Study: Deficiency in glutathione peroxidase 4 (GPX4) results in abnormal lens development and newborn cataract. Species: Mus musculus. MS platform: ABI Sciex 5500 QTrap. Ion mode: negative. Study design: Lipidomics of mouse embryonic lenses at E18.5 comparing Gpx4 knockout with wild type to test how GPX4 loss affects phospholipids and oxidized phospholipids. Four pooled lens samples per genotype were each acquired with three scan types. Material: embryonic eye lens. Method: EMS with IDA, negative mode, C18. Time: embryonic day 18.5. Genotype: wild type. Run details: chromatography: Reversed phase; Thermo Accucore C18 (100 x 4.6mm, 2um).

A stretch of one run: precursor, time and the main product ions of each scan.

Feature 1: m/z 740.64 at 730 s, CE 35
254.87 4
278.67 29
280.62 37
302.76 12
304.63 100
306.87 9
457.75 6
475.77 12
477.70 5
740.31 15

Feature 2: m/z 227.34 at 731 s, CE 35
166.14 100

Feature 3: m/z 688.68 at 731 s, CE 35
226.56 24
252.46 83
254.73 100
280.60 30
378.44 23
478.81 20
484.46 23
524.57 22
568.80 21
660.59 24

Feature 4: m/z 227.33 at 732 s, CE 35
136.44 15
142.30 47
143.11 34
162.34 100
166.47 21
178.21 27
182.29 31
186.34 31
206.17 31
207.12 15

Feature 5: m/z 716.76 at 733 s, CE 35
139.48 5
254.55 100
280.62 64
304.30 3
310.20 7
388.05 4
451.79 7
477.69 13

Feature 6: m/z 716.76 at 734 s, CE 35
252.85 13
254.65 81
280.65 100
281.55 6
282.73 7
346.11 5
406.86 3
451.68 17
477.54 13

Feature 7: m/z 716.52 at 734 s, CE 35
252.84 6
254.64 100
280.65 65
282.66 7
451.69 12
716.39 26

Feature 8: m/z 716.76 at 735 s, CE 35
254.56 100
255.57 8
280.67 72
282.84 13
283.74 9
433.47 18
451.78 25

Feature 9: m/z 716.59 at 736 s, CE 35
195.60 8
252.58 12
254.50 73
280.59 100
308.84 5
451.71 9
477.64 8

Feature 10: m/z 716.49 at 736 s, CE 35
252.72 7
254.55 45
254.95 16
255.42 5
280.68 100

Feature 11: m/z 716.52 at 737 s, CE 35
252.49 4
254.71 100
280.63 86
281.56 10

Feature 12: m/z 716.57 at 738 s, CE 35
254.64 58
280.67 100
